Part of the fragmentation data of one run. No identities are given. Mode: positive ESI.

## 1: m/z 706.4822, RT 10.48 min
706.4809[100%];
365.1349[20%];
704.4924[8%];
366.1404[5%];
704.8293[5%];
703.8123[5%];
704.1534[5%];
117.0924[4%];
87.0436[4%];
467.3051[3%]

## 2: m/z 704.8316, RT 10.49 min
365.1361[100%];
87.0434[34%];
704.8344[28%];
117.0888[22%];
186.1234[19%];
438.2907[18%];
447.2934[18%];
305.8700[17%];
366.1352[15%];
698.8251[14%]

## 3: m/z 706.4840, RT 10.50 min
706.4847[100%];
365.1351[12%];
704.8297[10%];
704.4904[8%];
704.1469[5%];
703.8220[4%];
87.0444[4%];
267.1782[3%];
366.1396[3%];
99.0789[2%]

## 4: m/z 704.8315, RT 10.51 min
365.1359[100%];
704.8282[67%];
117.0908[50%];
81.0306[32%];
467.3091[31%];
87.0435[30%];
99.0787[27%];
325.2196[24%];
267.1742[23%];
409.2589[23%]

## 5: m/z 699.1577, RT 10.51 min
696.4755[100%];
696.1346[90%];
117.0902[81%];
467.3061[70%];
87.0420[68%];
447.2913[64%];
389.2517[61%];
175.1319[57%];
696.7955[55%];
525.3553[52%]

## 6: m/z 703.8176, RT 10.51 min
365.1353[100%];
117.0903[45%];
389.2495[44%];
679.4579[41%];
703.8220[37%];
621.4235[37%];
447.2932[35%];
175.1324[32%];
305.8685[30%];
505.3324[30%]

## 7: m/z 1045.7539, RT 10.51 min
1045.7543[100%];
1044.2213[55%];
87.0439[28%];
1023.6957[21%];
175.1312[19%];
621.4335[16%];
1024.6793[14%];
233.1821[13%];
737.4846[12%];
911.6202[12%]

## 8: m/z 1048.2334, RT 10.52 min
1048.2296[100%];
1046.7041[41%];
1045.7543[12%];
1045.2515[11%];
1046.2595[9%];
87.0446[5%];
1044.7389[5%];
117.0909[4%];
911.6279[3%];
1023.6991[3%]

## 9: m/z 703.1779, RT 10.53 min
365.1350[100%];
679.4560[84%];
117.0913[83%];
621.4229[76%];
409.2657[74%];
447.2997[67%];
699.4825[63%];
87.0435[58%];
563.3802[53%];
215.1471[52%]

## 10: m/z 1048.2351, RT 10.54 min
1048.2336[100%];
1046.7062[29%];
1045.7599[15%];
1045.2515[11%];
1046.2616[9%];
1044.7362[8%];
1044.2253[3%];
737.5026[3%];
621.4164[3%];
563.3861[3%]

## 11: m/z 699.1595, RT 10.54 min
447.2949[100%];
696.4721[83%];
267.1782[78%];
247.8303[69%];
438.2913[62%];
99.0799[61%];
175.1347[55%];
525.3547[55%];
409.2678[53%];
696.8069[51%]

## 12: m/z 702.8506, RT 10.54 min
365.1371[100%];
325.2201[96%];
117.0916[69%];
438.2889[68%];
679.4600[68%];
699.4827[66%];
699.9832[59%];
389.2540[54%];
447.2946[52%];
305.8730[52%]

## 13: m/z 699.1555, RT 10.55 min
438.2923[100%];
447.2980[93%];
186.1235[85%];
117.0909[85%];
496.3297[77%];
389.2529[71%];
247.8296[60%];
273.1845[57%];
467.3051[56%];
696.4760[56%]

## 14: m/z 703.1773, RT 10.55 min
365.1383[100%];
447.2940[88%];
117.0903[76%];
679.4614[68%];
621.4174[66%];
267.1771[62%];
496.3279[60%];
563.3763[60%];
467.3075[57%];
409.2661[56%]

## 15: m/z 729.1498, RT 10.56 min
685.4360[100%];
706.4832[57%];
686.4445[44%];
706.8193[40%];
706.1480[39%];
727.4780[36%];
725.5927[23%];
726.5946[22%];
707.1486[20%];
725.8307[17%]

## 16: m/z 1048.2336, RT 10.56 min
1048.2325[100%];
1046.7096[15%];
1045.7609[13%];
1045.2522[11%];
1046.2524[7%];
1044.7257[5%];
1044.2413[3%];
1024.2014[2%];
737.5006[2%];
795.5472[2%]

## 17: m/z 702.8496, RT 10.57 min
679.4642[100%];
365.1368[99%];
389.2502[99%];
117.0904[86%];
305.8716[83%];
447.2953[75%];
409.2677[75%];
81.0322[72%];
467.3108[70%];
621.4195[68%]

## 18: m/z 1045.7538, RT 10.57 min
1045.7577[100%];
737.5095[29%];
1044.2241[24%];
1023.6993[18%];
87.0441[18%];
117.0900[18%];
99.0791[16%];
969.6686[16%];
621.4120[15%];
853.5923[15%]

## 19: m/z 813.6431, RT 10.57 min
813.6437[100%];
810.5745[9%];
811.6073[8%];
87.0440[7%];
812.0577[6%];
117.0941[5%];
809.6740[5%];
810.6608[5%];
809.5588[4%];
810.9248[4%]

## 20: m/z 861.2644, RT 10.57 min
861.2675[100%];
857.6713[39%];
859.6133[32%];
858.6823[22%];
803.5637[16%];
859.2825[13%];
803.2162[12%];
803.9017[11%];
802.8878[10%];
858.6260[8%]

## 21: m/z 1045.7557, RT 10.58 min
1045.7581[100%];
1044.2341[25%];
795.5363[15%];
679.4716[15%];
737.5096[14%];
853.5883[13%];
621.4257[12%];
1043.7693[11%];
563.3762[10%];
87.0426[10%]

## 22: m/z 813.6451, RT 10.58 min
813.6458[100%];
284.2691[7%];
811.6583[6%];
809.6900[6%];
101.0703[5%];
812.0667[5%];
365.1368[4%];
812.0150[3%];
811.5978[3%];
810.7202[3%]

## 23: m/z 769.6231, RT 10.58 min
769.6235[100%];
337.1117[6%];
284.2684[5%];
101.0710[5%];
706.4913[5%];
767.5535[3%];
706.1567[3%];
283.2603[3%];
767.6044[3%];
767.8533[3%]

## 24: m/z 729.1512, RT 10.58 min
685.4368[100%];
706.1577[84%];
706.4885[73%];
706.8233[66%];
727.4774[42%];
686.4413[39%];
725.5896[37%];
726.5955[34%];
707.1526[34%];
725.8271[25%]

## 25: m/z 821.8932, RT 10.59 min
821.8923[100%];
803.2227[47%];
802.8870[41%];
820.2432[34%];
803.5554[31%];
819.8926[18%];
803.8994[14%];
819.5854[12%];
818.2401[12%];
686.4572[11%]

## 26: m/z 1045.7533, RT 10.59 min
1045.7529[100%];
795.5387[21%];
1044.2285[20%];
737.5035[17%];
679.4602[13%];
853.5871[12%];
175.1326[12%];
87.0439[11%];
563.3708[10%];
117.0925[9%]

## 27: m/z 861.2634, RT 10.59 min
861.2623[100%];
857.6689[35%];
858.6777[19%];
859.6169[18%];
803.2184[17%];
803.5518[14%];
802.8916[9%];
859.6954[9%];
803.8929[8%];
859.2794[7%]

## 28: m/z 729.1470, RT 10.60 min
685.4351[100%];
706.4813[70%];
706.1495[64%];
706.8217[54%];
686.4393[40%];
725.5914[33%];
725.4960[30%];
726.5906[30%];
727.4755[24%];
707.1671[21%]

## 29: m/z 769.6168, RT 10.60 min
769.6171[100%];
766.6196[7%];
767.5673[7%];
101.0718[5%];
706.1436[5%];
283.2582[4%];
284.2710[4%];
706.4910[4%];
766.3129[4%];
765.5221[4%]

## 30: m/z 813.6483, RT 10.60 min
813.6450[100%];
283.2650[6%];
811.6046[5%];
809.5696[5%];
810.5757[4%];
337.0977[4%];
810.8990[4%];
226.9534[4%];
796.9173[4%];
284.2648[4%]

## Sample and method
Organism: Homo sapiens
Mass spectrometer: maXis
Study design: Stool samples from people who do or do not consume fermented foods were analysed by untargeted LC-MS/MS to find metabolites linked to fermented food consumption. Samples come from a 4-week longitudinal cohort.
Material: feces
Dataset: Danone fermentation study
Keywords: fecal, fermentation, fermented foods
